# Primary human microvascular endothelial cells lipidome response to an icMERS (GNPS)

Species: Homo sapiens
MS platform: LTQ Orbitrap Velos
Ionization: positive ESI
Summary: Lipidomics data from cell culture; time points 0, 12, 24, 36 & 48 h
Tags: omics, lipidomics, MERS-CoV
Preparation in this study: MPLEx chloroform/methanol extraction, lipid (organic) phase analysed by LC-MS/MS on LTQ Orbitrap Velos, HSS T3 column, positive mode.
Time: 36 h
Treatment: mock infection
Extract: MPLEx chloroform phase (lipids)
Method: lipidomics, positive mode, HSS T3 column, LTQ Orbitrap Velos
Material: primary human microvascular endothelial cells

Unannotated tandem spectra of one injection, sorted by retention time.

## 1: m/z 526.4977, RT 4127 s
+++ [>30%] at m/z 507.651.

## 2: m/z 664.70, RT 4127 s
+ [<5%] at m/z 167.153; 571.693; 590.759; 607.534.
++ [5-30%] at m/z 552.404; 611.719; 646.749.
+++ [>30%] at m/z 608.451; 629.707; 647.710.

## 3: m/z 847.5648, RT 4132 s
+ [<5%] at m/z 184.110; 661.793.
++ [5-30%] at m/z 322.016; 490.872; 662.681; 828.800; 829.906; 830.586.
+++ [>30%] at m/z 473.471; 491.511.

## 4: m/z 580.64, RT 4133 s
++ [5-30%] at m/z 296.332; 301.361; 324.375; 328.391; 342.353; 370.413; 561.662.
+++ [>30%] at m/z 300.356; 562.694; 563.619.

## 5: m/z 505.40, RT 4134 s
+ [<5%] at m/z 326.313.
++ [5-30%] at m/z 123.144; 137.088; 151.190; 193.147; 361.445; 379.413; 486.580; 488.556.
+++ [>30%] at m/z 487.511.

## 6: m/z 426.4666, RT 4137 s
+ [<5%] at m/z 324.363; 382.442.
++ [5-30%] at m/z 339.387; 340.394.
+++ [>30%] at m/z 338.379; 356.389; 426.468.

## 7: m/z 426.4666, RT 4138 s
+ [<5%] at m/z 324.367.
++ [5-30%] at m/z 340.398; 382.451.
+++ [>30%] at m/z 339.381; 356.415.

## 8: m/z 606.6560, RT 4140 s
++ [5-30%] at m/z 548.664; 587.709; 589.704.
+++ [>30%] at m/z 300.375; 356.440; 588.732.

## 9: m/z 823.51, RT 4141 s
++ [5-30%] at m/z 340.055; 682.728; 765.940; 766.897; 804.985; 806.767.
+++ [>30%] at m/z 431.513; 449.470; 767.784; 805.883.

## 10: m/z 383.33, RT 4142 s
++ [5-30%] at m/z 95.082; 157.097; 211.201; 243.193; 247.295; 253.207; 285.342; 327.209; 366.376.
+++ [>30%] at m/z 365.332.

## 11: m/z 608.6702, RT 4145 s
+ [<5%] at m/z 301.364; 357.439.
++ [5-30%] at m/z 282.331; 591.727.
+++ [>30%] at m/z 300.357; 356.440; 590.719.

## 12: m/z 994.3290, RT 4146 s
++ [5-30%] at m/z 147.066; 207.033; 295.104; 355.070.
+++ [>30%] at m/z 149.045; 221.085; 225.043; 239.095; 281.051; 299.062.

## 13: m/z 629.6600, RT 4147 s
+ [<5%] at m/z 149.099; 177.143; 341.337; 573.724.
++ [5-30%] at m/z 167.199; 191.178; 377.387; 571.695; 612.588.
+++ [>30%] at m/z 611.619.

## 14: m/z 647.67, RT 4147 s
++ [5-30%] at m/z 125.133; 137.133; 589.629; 629.661.
+++ [>30%] at m/z 95.085; 97.101; 109.101; 111.117; 123.117; 149.133.

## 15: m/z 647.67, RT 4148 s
++ [5-30%] at m/z 191.176; 373.439; 591.386; 597.721; 605.681; 615.733.
+++ [>30%] at m/z 391.450; 589.693; 611.721; 629.751.

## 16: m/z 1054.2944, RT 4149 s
+++ [>30%] at m/z 149.045; 221.085; 225.043; 281.051; 285.010; 299.062; 341.018; 355.070; 356.071; 359.028.

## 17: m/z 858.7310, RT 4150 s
+ [<5%] at m/z 620.567; 673.705; 801.784; 840.016; 841.891.
++ [5-30%] at m/z 717.719; 802.724; 840.911.
+++ [>30%] at m/z 184.041.

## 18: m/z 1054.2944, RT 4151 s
+++ [>30%] at m/z 149.045; 221.085; 225.043; 281.051; 285.010; 299.062; 341.018; 355.070; 359.029; 415.037.

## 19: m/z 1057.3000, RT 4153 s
+++ [>30%] at m/z 149.045; 221.085; 225.043; 281.051; 299.062; 341.018; 355.071; 356.071; 357.068; 359.029.

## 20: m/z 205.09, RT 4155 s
+++ [>30%] at m/z 105.895; 106.051; 113.868; 119.121; 125.991; 134.940; 134.950; 149.133; 171.055; 205.088.

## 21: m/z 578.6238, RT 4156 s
+ [<5%] at m/z 200.219; 296.359; 550.656.
++ [5-30%] at m/z 294.309; 322.401; 559.757.
+++ [>30%] at m/z 560.698; 561.684.

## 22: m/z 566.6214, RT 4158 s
++ [5-30%] at m/z 267.325; 283.350; 328.406; 356.428; 547.740.
+++ [>30%] at m/z 298.364; 327.404; 370.418; 548.705; 549.684.

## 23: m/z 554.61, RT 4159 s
+ [<5%] at m/z 536.805.
+++ [>30%] at m/z 535.796.

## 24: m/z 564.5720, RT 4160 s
+ [<5%] at m/z 270.280.
++ [5-30%] at m/z 282.316; 326.342.
+++ [>30%] at m/z 298.311.

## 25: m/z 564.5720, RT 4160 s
+ [<5%] at m/z 298.969.
++ [5-30%] at m/z 308.345; 326.337.
+++ [>30%] at m/z 298.328.

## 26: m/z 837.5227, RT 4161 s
+ [<5%] at m/z 464.267; 780.767.
++ [5-30%] at m/z 340.019; 781.727; 819.979; 820.611.
+++ [>30%] at m/z 445.456; 463.448.

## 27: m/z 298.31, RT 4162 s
++ [5-30%] at m/z 127.106; 162.961; 193.146; 228.186; 233.747; 238.273; 242.126; 255.295; 263.327.
+++ [>30%] at m/z 280.252.

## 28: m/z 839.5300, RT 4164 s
++ [5-30%] at m/z 340.084; 654.676; 762.775; 821.970; 822.647.
+++ [>30%] at m/z 445.511; 447.535; 463.546; 465.529; 792.717.

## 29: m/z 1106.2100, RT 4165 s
+++ [>30%] at m/z 553.033; 553.754; 554.575.

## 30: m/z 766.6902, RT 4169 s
+ [<5%] at m/z 507.418.
++ [5-30%] at m/z 493.461; 509.461; 523.451; 549.455; 577.494; 749.713.
+++ [>30%] at m/z 467.408; 495.444; 521.472.

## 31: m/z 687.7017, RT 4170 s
++ [5-30%] at m/z 165.164; 669.692.
+++ [>30%] at m/z 95.085; 97.101; 109.101; 111.117; 123.117; 137.133; 151.148; 687.706.

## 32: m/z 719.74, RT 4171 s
+ [<5%] at m/z 184.113; 645.797; 659.806; 661.866.
++ [5-30%] at m/z 578.557; 663.722; 683.804; 684.864.
+++ [>30%] at m/z 701.740; 702.772.

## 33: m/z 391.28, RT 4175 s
+ [<5%] at m/z 373.335.
++ [5-30%] at m/z 167.023; 261.174.
+++ [>30%] at m/z 113.094; 149.009; 279.166.

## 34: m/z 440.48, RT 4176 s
++ [5-30%] at m/z 272.309; 312.366; 338.394; 356.387; 384.466; 396.487.
+++ [>30%] at m/z 244.273; 310.371; 311.344; 328.372.

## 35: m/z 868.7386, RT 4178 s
++ [5-30%] at m/z 547.539; 569.536; 575.573; 595.524; 623.594; 851.151.
+++ [>30%] at m/z 549.558; 597.554; 603.608; 851.844.

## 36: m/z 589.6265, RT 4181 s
++ [5-30%] at m/z 151.082; 193.171; 337.311; 393.381; 407.422; 421.411; 449.533; 477.481; 505.502.
+++ [>30%] at m/z 571.622.

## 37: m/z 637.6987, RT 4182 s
+ [<5%] at m/z 301.331; 324.363; 325.366; 352.394; 618.692.
++ [5-30%] at m/z 259.206; 300.327; 591.627; 619.703.
+++ [>30%] at m/z 637.703.

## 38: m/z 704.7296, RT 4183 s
+ [<5%] at m/z 644.696; 646.708; 648.790; 662.683; 672.655.
++ [5-30%] at m/z 184.021; 668.854; 669.832.
+++ [>30%] at m/z 686.760; 687.740.

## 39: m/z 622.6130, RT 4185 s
++ [5-30%] at m/z 267.299; 298.353; 300.302; 323.364; 324.375; 592.694.
+++ [>30%] at m/z 370.398; 591.720; 604.716; 605.719.

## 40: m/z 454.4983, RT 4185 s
+ [<5%] at m/z 410.473.
++ [5-30%] at m/z 216.233; 283.324.
+++ [>30%] at m/z 282.316; 284.332; 300.326; 454.499.

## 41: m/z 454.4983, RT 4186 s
+ [<5%] at m/z 399.076.
++ [5-30%] at m/z 410.487; 454.500.
+++ [>30%] at m/z 216.201; 282.339; 283.306; 284.325; 300.289.

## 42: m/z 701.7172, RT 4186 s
+++ [>30%] at m/z 95.085; 97.101; 109.101; 111.117; 113.060; 123.117; 137.096; 137.133; 151.148; 155.107.

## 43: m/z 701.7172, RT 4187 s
++ [5-30%] at m/z 323.285; 365.319; 393.390; 407.365; 561.628; 643.618; 645.663; 665.705; 701.721.
+++ [>30%] at m/z 683.719.

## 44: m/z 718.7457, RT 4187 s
+ [<5%] at m/z 184.164; 658.836; 665.826; 682.844; 699.848.
++ [5-30%] at m/z 577.559; 662.835; 683.771.
+++ [>30%] at m/z 700.817; 701.761.

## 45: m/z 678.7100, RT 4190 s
+ [<5%] at m/z 350.408; 353.426.
++ [5-30%] at m/z 323.328; 356.404; 368.406; 565.637; 643.736.
+++ [>30%] at m/z 354.396; 660.778; 661.739.

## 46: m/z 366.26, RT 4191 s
++ [5-30%] at m/z 140.143; 172.191; 295.099; 321.298; 339.231.
+++ [>30%] at m/z 197.060.

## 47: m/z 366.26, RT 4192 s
++ [5-30%] at m/z 155.192; 169.095; 303.100; 321.361; 339.382; 340.306.
+++ [>30%] at m/z 309.071; 311.134; 348.379; 349.348.

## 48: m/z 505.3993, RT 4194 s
++ [5-30%] at m/z 109.117; 123.134; 137.167; 151.087; 281.207; 445.418; 469.545; 486.459; 488.270.
+++ [>30%] at m/z 487.497.

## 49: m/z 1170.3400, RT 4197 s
++ [5-30%] at m/z 576.592; 588.087; 1082.117; 1096.110; 1110.313; 1112.557.
+++ [>30%] at m/z 566.661; 604.651; 1152.086; 1153.232.

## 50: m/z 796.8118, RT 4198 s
+ [<5%] at m/z 670.814; 779.802.
++ [5-30%] at m/z 495.406; 655.562; 684.595; 695.794; 777.817; 778.810.
+++ [>30%] at m/z 739.811; 740.680.

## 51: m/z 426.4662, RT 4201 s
+ [<5%] at m/z 104.139; 408.425.
++ [5-30%] at m/z 352.435.
+++ [>30%] at m/z 370.440.

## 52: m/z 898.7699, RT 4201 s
++ [5-30%] at m/z 465.384; 599.588; 711.595; 722.726; 880.942.
+++ [>30%] at m/z 467.418; 551.547; 600.602; 601.565; 881.832.

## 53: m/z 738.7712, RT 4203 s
++ [5-30%] at m/z 378.280; 655.855; 673.719; 675.805; 680.726; 682.657; 685.751.
+++ [>30%] at m/z 703.769; 720.755; 721.744.

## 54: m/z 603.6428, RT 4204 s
++ [5-30%] at m/z 421.465; 435.468; 449.402; 463.508; 477.565; 505.539; 519.632; 547.576; 586.590.
+++ [>30%] at m/z 585.630.

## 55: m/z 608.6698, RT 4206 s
+ [<5%] at m/z 153.123; 272.311; 352.404; 576.749.
++ [5-30%] at m/z 300.349; 328.378; 589.956; 590.904.
+++ [>30%] at m/z 370.421; 591.682.

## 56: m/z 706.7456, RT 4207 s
+ [<5%] at m/z 167.147; 184.104; 613.689; 632.782; 670.760.
++ [5-30%] at m/z 622.757; 653.785; 688.846.
+++ [>30%] at m/z 671.777; 689.787.

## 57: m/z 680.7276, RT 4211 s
++ [5-30%] at m/z 173.168; 323.328; 324.381; 624.781; 645.761; 661.806.
+++ [>30%] at m/z 201.144; 356.431; 662.819; 663.778.

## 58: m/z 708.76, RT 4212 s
++ [5-30%] at m/z 623.753; 647.528; 655.754; 662.773; 663.664; 673.021; 689.896.
+++ [>30%] at m/z 673.766; 690.793; 691.754.

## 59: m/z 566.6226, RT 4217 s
+ [<5%] at m/z 268.300; 338.379.
++ [5-30%] at m/z 254.285; 282.316; 296.332; 310.347; 324.363; 352.395; 548.614.
+++ [>30%] at m/z 566.625.

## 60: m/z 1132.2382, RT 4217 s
+ [<5%] at m/z 297.335; 324.363; 534.600.
++ [5-30%] at m/z 296.332; 554.615; 582.647.
+++ [>30%] at m/z 552.609; 553.612; 580.641; 581.644.

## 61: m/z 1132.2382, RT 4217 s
+ [<5%] at m/z 582.599.
+++ [>30%] at m/z 552.809; 553.611; 580.836; 581.601.

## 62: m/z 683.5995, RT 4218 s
+ [<5%] at m/z 201.128; 202.131; 552.608.
++ [5-30%] at m/z 161.027.
+++ [>30%] at m/z 115.021; 143.016.

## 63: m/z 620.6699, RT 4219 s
+ [<5%] at m/z 284.330; 312.327.
++ [5-30%] at m/z 284.295; 340.358.
+++ [>30%] at m/z 620.671.

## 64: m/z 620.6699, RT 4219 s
+ [<5%] at m/z 326.304.
++ [5-30%] at m/z 312.337; 602.682; 603.704.
+++ [>30%] at m/z 284.329; 340.404.

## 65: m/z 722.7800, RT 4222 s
+ [<5%] at m/z 659.753; 661.760; 662.865; 703.809.
++ [5-30%] at m/z 647.805; 667.700; 669.767.
+++ [>30%] at m/z 687.763; 704.993; 705.824.

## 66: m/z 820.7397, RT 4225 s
+ [<5%] at m/z 535.492; 577.546; 603.575.
++ [5-30%] at m/z 547.612; 803.760.
+++ [>30%] at m/z 521.511; 549.513; 575.541.

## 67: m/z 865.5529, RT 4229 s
+ [<5%] at m/z 347.422; 375.432; 490.317; 847.005.
++ [5-30%] at m/z 340.010; 847.913; 848.625.
+++ [>30%] at m/z 473.488; 491.517.

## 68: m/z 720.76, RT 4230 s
+ [<5%] at m/z 95.085; 97.101; 109.101; 111.117; 167.143; 685.728.
++ [5-30%] at m/z 123.117; 464.484; 702.750.
+++ [>30%] at m/z 184.074.

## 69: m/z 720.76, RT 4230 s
++ [5-30%] at m/z 269.213; 283.248; 325.298; 339.355; 367.316; 381.449; 702.076.
+++ [>30%] at m/z 685.791; 703.077; 703.814.

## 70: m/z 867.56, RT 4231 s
++ [5-30%] at m/z 340.022; 810.006; 848.892; 850.629.
+++ [>30%] at m/z 473.517; 474.563; 475.528; 491.525; 493.527; 849.933.

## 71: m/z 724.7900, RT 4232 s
+ [<5%] at m/z 361.348.
++ [5-30%] at m/z 364.278; 688.809; 689.806; 706.218; 707.770.
+++ [>30%] at m/z 706.862.

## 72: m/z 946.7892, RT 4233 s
++ [5-30%] at m/z 599.518; 603.546; 623.526; 627.582; 647.529; 673.531; 911.793.
+++ [>30%] at m/z 601.532; 625.542; 929.838.

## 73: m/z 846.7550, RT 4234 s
+ [<5%] at m/z 603.555; 811.902.
++ [5-30%] at m/z 549.480; 573.603; 601.575; 829.798.
+++ [>30%] at m/z 547.538; 575.544.

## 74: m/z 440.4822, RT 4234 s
+ [<5%] at m/z 310.347; 370.405; 394.440.
++ [5-30%] at m/z 282.316; 338.379; 384.421.
+++ [>30%] at m/z 300.326; 328.358; 356.389.

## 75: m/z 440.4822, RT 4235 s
+ [<5%] at m/z 282.350; 314.387.
++ [5-30%] at m/z 384.468.
+++ [>30%] at m/z 356.442.

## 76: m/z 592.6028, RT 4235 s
+ [<5%] at m/z 95.085; 109.101.
++ [5-30%] at m/z 282.316; 310.347; 338.379; 382.405.
+++ [>30%] at m/z 270.280; 298.311; 326.342; 354.374.

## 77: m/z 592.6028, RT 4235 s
+ [<5%] at m/z 280.352; 574.722.
++ [5-30%] at m/z 338.419; 364.425; 382.462.
+++ [>30%] at m/z 298.371; 326.407; 354.417.

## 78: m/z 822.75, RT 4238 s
++ [5-30%] at m/z 524.514; 548.557; 805.852.
+++ [>30%] at m/z 522.509; 523.527; 549.565; 550.571; 551.541; 576.588; 577.586.

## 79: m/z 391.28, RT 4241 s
+ [<5%] at m/z 373.294.
++ [5-30%] at m/z 71.098; 113.087; 167.030; 261.222.
+++ [>30%] at m/z 148.976; 279.125.

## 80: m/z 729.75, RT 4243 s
++ [5-30%] at m/z 435.503; 463.522; 505.583; 519.593; 533.593; 547.612; 561.603; 645.728; 693.829.
+++ [>30%] at m/z 711.809.

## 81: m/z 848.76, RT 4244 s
++ [5-30%] at m/z 574.565.
+++ [>30%] at m/z 548.531; 549.520; 550.517; 551.508; 575.543; 576.568; 577.552; 603.561; 831.828.

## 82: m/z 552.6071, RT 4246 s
++ [5-30%] at m/z 297.316; 300.339; 506.595.
+++ [>30%] at m/z 296.347; 534.624; 535.607.

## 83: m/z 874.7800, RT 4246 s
+ [<5%] at m/z 574.647.
++ [5-30%] at m/z 575.655; 599.701; 600.667; 601.609; 839.892; 857.101.
+++ [>30%] at m/z 576.637; 577.596; 857.881.

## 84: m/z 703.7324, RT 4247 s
+ [<5%] at m/z 647.652; 653.731; 671.810.
++ [5-30%] at m/z 184.052; 643.764; 645.740; 661.761; 667.751; 686.839.
+++ [>30%] at m/z 685.743.

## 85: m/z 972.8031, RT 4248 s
++ [5-30%] at m/z 339.311; 623.583; 673.603; 699.650; 955.225.
+++ [>30%] at m/z 625.612; 627.611; 649.608; 651.621; 955.941.

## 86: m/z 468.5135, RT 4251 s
+ [<5%] at m/z 339.386; 424.488.
++ [5-30%] at m/z 282.316; 412.452.
+++ [>30%] at m/z 338.379; 340.394; 356.389; 468.514.

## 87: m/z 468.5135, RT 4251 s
+ [<5%] at m/z 282.318.
++ [5-30%] at m/z 412.445.
+++ [>30%] at m/z 339.408; 340.415; 356.431.

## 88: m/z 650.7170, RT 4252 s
++ [5-30%] at m/z 295.284; 300.347; 310.371; 323.389; 356.417; 368.397; 398.365; 632.175.
+++ [>30%] at m/z 632.960; 633.753.

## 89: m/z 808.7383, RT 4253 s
++ [5-30%] at m/z 521.471; 523.529; 551.525; 577.554; 791.773.
+++ [>30%] at m/z 509.458; 535.514; 537.500; 549.512; 563.533.

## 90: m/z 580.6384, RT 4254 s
+ [<5%] at m/z 297.369.
++ [5-30%] at m/z 296.340; 324.402; 352.431.
+++ [>30%] at m/z 562.709; 563.696.

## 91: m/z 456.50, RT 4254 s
+ [<5%] at m/z 311.348; 339.383; 368.415; 410.462.
++ [5-30%] at m/z 300.326; 312.354; 340.385.
+++ [>30%] at m/z 301.330; 302.333.

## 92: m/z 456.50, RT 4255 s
++ [5-30%] at m/z 300.454.
+++ [>30%] at m/z 301.399; 302.370.

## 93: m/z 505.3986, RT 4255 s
++ [5-30%] at m/z 125.143; 151.117; 193.127; 281.299; 365.410; 379.412; 393.390; 407.419; 421.501.
+++ [>30%] at m/z 487.456.

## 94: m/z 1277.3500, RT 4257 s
++ [5-30%] at m/z 281.017; 325.087; 504.243; 1260.435.
+++ [>30%] at m/z 341.015; 355.089; 356.113; 429.062; 430.115; 503.213.

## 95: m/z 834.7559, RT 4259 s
++ [5-30%] at m/z 537.526; 547.505; 561.562; 577.573; 589.585; 817.924.
+++ [>30%] at m/z 535.515; 549.546; 563.556; 575.562.

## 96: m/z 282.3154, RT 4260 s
++ [5-30%] at m/z 111.144; 128.039; 151.114; 153.173; 177.214; 193.228.
+++ [>30%] at m/z 142.107; 149.162; 208.216; 264.314.

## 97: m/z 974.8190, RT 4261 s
+ [<5%] at m/z 655.647.
++ [5-30%] at m/z 625.567; 629.611; 651.587; 675.577; 701.594; 939.931.
+++ [>30%] at m/z 627.586; 653.632; 957.876.

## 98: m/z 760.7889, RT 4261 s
+ [<5%] at m/z 125.000.
++ [5-30%] at m/z 185.077.
+++ [>30%] at m/z 184.074.

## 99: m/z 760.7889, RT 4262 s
+ [<5%] at m/z 185.070; 687.844; 727.925.
++ [5-30%] at m/z 705.890; 725.832; 726.864; 743.098.
+++ [>30%] at m/z 184.051; 743.931; 744.854.

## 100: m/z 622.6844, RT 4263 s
+ [<5%] at m/z 534.619; 592.721; 603.802.
++ [5-30%] at m/z 267.314; 282.336; 354.417; 577.781.
+++ [>30%] at m/z 300.361; 604.772; 605.731.

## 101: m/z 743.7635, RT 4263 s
+++ [>30%] at m/z 95.085; 97.101; 109.101; 111.117; 113.060; 123.117; 137.096; 137.133; 151.148; 155.107.

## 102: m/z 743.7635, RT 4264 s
++ [5-30%] at m/z 309.251; 323.253; 351.349; 393.372; 407.363; 449.469; 491.456; 687.766; 707.835.
+++ [>30%] at m/z 725.812.

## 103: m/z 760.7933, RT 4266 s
+ [<5%] at m/z 617.775; 619.726; 724.899; 732.914; 741.923.
++ [5-30%] at m/z 704.809; 725.839.
+++ [>30%] at m/z 184.064; 742.905; 743.848.

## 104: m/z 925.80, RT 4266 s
+++ [>30%] at m/z 93.070; 95.085; 109.101; 121.101; 135.117; 576.508; 625.520; 626.524; 628.540; 654.555.

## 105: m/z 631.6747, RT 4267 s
++ [5-30%] at m/z 151.144; 193.161; 421.465; 463.565; 477.559; 491.563; 547.733; 612.857; 614.676.
+++ [>30%] at m/z 613.731.

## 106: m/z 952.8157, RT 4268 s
++ [5-30%] at m/z 509.469; 793.730.
+++ [>30%] at m/z 467.420; 493.481; 495.446; 577.614; 605.652; 765.782; 934.991; 935.923.

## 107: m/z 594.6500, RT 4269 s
++ [5-30%] at m/z 576.060; 577.694.
+++ [>30%] at m/z 576.733.

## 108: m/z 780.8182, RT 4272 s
++ [5-30%] at m/z 509.578; 639.738; 761.983.
+++ [>30%] at m/z 392.311; 715.896; 717.795; 727.970; 745.852; 762.873; 763.913.

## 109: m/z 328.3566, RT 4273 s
+ [<5%] at m/z 112.078; 117.055; 201.242; 270.183; 312.268.
++ [5-30%] at m/z 228.272; 251.040; 252.145; 253.222.
+++ [>30%] at m/z 311.359.

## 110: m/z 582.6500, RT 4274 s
++ [5-30%] at m/z 564.735.
+++ [>30%] at m/z 563.740.

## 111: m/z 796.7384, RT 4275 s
+ [<5%] at m/z 509.512; 524.348.
++ [5-30%] at m/z 495.492; 537.531; 579.568.
+++ [>30%] at m/z 523.509; 551.527.

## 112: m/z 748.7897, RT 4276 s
+ [<5%] at m/z 655.804; 674.828; 712.821.
++ [5-30%] at m/z 695.774; 730.886; 731.780.
+++ [>30%] at m/z 713.778.

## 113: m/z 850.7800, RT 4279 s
++ [5-30%] at m/z 549.658; 604.650.
+++ [>30%] at m/z 550.649; 551.579; 576.667; 577.658; 578.653; 579.597; 605.612; 833.896.

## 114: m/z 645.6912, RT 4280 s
++ [5-30%] at m/z 449.505; 477.538; 491.545; 505.557; 519.585; 547.626; 561.597; 575.657; 589.664.
+++ [>30%] at m/z 627.708.

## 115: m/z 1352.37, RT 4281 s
++ [5-30%] at m/z 280.981; 324.963; 357.043; 503.115.
+++ [>30%] at m/z 341.025; 355.044; 356.089; 429.087; 430.078; 431.128.

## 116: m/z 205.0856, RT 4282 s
+++ [>30%] at m/z 109.102; 205.087.

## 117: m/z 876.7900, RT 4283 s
++ [5-30%] at m/z 575.649.
+++ [>30%] at m/z 576.675; 577.587; 578.541; 579.552; 602.645; 603.619; 604.611; 605.589; 859.889.

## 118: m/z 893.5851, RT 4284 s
+ [<5%] at m/z 837.126.
++ [5-30%] at m/z 340.045; 539.448; 580.734; 819.852; 875.036; 876.821.
+++ [>30%] at m/z 501.596; 519.597; 875.980.
